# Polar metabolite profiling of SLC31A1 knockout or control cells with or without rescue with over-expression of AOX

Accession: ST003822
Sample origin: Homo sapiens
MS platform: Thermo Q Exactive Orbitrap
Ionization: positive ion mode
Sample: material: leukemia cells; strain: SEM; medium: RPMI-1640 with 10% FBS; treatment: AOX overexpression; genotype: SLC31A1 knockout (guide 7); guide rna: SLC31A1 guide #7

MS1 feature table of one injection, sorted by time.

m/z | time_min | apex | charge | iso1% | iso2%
143.082 | 9.82 | 6.8e4 | - | - | -
292.102 | 9.82 | 5.6e4 | - | - | -
118.079 | 9.82 | 5.3e4 | - | - | -
212.055 | 9.84 | 3.1e5 | - | - | -
877.041 | 9.84 | 1.7e5 | - | - | -
166.080 | 9.84 | 1.4e5 | - | - | -
277.055 | 9.84 | 1.3e5 | - | - | -
465.991 | 9.84 | 1.1e5 | - | - | -
72.044 | 9.84 | 1.0e5 | - | - | -
156.029 | 9.84 | 9.6e4 | - | - | -
509.043 | 9.84 | 7.6e4 | - | - | -
295.084 | 9.84 | 6.7e4 | - | - | -
97.027 | 9.84 | 6.6e4 | - | - | -
433.108 | 9.84 | 6.5e4 | - | - | -
344.108 | 9.84 | 6.4e4 | - | - | -
325.042 | 9.87 | 2.7e5 | - | - | -
311.108 | 9.87 | 1.5e5 | - | - | -
97.028 | 9.87 | 1.3e5 | - | - | -
190.108 | 9.87 | 1.0e5 | - | - | -
280.136 | 9.87 | 9.8e4 | - | - | -
489.114 | 9.87 | 9.6e4 | - | - | -
74.023 | 9.87 | 8.8e4 | - | - | -
190.071 | 9.87 | 8.7e4 | - | - | -
212.043 | 9.87 | 8.7e4 | - | - | -
362.107 | 9.87 | 7.5e4 | - | - | -
381.102 | 9.87 | 6.0e4 | - | - | -
107.008 | 9.87 | 5.1e4 | - | - | -
148.013 | 9.87 | 5.0e4 | - | - | -
95.006 | 9.87 | 5.0e4 | - | - | -
348.069 | 9.89 | 3.3e5 | - | - | -
347.096 | 9.89 | 2.4e5 | - | - | -
315.058 | 9.89 | 1.8e5 | - | - | -
276.118 | 9.89 | 1.8e5 | - | - | -
167.068 | 9.89 | 1.4e5 | - | - | -
205.082 | 9.89 | 1.3e5 | - | - | -
405.008 | 9.89 | 1.1e5 | - | - | -
322.123 | 9.89 | 7.2e4 | - | - | -
402.113 | 9.89 | 6.3e4 | - | - | -
531.157 | 9.89 | 5.7e4 | - | - | -
205.191 | 9.89 | 5.7e4 | - | - | -
451.119 | 9.92 | 3.1e5 | 1 | 27 | -
625.111 | 9.92 | 2.7e5 | 1 | 21 | -
277.150 | 9.92 | 2.0e5 | - | - | -
428.138 | 9.92 | 1.8e5 | - | - | -
350.107 | 9.92 | 8.2e4 | - | - | -
398.128 | 9.92 | 6.5e4 | - | - | -
188.055 | 9.92 | 6.1e4 | - | - | -
791.148 | 9.92 | 5.9e4 | - | - | -
395.128 | 9.92 | 5.1e4 | - | - | -
289.066 | 9.92 | 4.9e4 | - | - | -
416.139 | 9.92 | 4.6e4 | - | - | -
138.055 | 9.94 | 3.6e5 | - | - | -
233.066 | 9.94 | 3.6e5 | - | - | -
166.077 | 9.94 | 2.8e5 | - | - | -
338.118 | 9.94 | 2.3e5 | - | - | -
234.108 | 9.94 | 2.0e5 | - | - | -
166.127 | 9.94 | 1.3e5 | - | - | -
352.123 | 9.94 | 1.3e5 | - | - | -
324.058 | 9.94 | 8.1e4 | - | - | -
490.140 | 9.94 | 8.1e4 | - | - | -
422.035 | 9.94 | 8.0e4 | - | - | -
773.144 | 9.94 | 7.3e4 | - | - | -
126.055 | 9.94 | 7.2e4 | - | - | -
574.159 | 9.94 | 6.9e4 | - | - | -
488.003 | 9.94 | 6.5e4 | - | - | -
163.071 | 9.94 | 4.9e4 | - | - | -
338.108 | 9.94 | 4.9e4 | - | - | -
215.055 | 9.97 | 2.8e5 | - | - | -
615.150 | 9.97 | 1.6e5 | - | - | -
260.053 | 9.97 | 1.1e5 | - | - | -
396.112 | 9.97 | 1.0e5 | - | - | -
253.104 | 9.97 | 1.0e5 | - | - | -
137.065 | 9.97 | 1.0e5 | - | - | -
365.118 | 9.97 | 9.2e4 | - | - | -
127.039 | 9.97 | 8.9e4 | - | - | -
255.064 | 9.97 | 8.6e4 | - | - | -
630.067 | 9.99 | 1.8e5 | - | - | -
173.056 | 9.99 | 1.2e5 | - | - | -
359.108 | 9.99 | 1.1e5 | - | - | -
197.045 | 9.99 | 8.7e4 | - | - | -
233.077 | 9.99 | 7.6e4 | - | - | -
140.034 | 9.99 | 7.0e4 | - | - | -
95.060 | 9.99 | 6.5e4 | - | - | -
469.129 | 9.99 | 6.1e4 | - | - | -
330.064 | 9.99 | 5.6e4 | - | - | -
405.100 | 9.99 | 5.3e4 | - | - | -
127.050 | 9.99 | 4.9e4 | - | - | -
325.076 | 10.02 | 2.8e5 | - | - | -
129.018 | 10.02 | 2.4e5 | - | - | -
757.081 | 10.02 | 2.1e5 | 1 | 25 | -
361.115 | 10.02 | 1.6e5 | - | - | -
306.082 | 10.02 | 1.3e5 | - | - | -
414.076 | 10.02 | 1.0e5 | - | - | -
235.093 | 10.02 | 7.9e4 | - | - | -
323.079 | 10.02 | 7.5e4 | - | - | -
365.106 | 10.02 | 7.2e4 | - | - | -
412.107 | 10.02 | 6.9e4 | - | - | -
371.059 | 10.02 | 6.5e4 | - | - | -
351.091 | 10.02 | 6.4e4 | - | - | -
313.143 | 10.02 | 5.2e4 | - | - | -
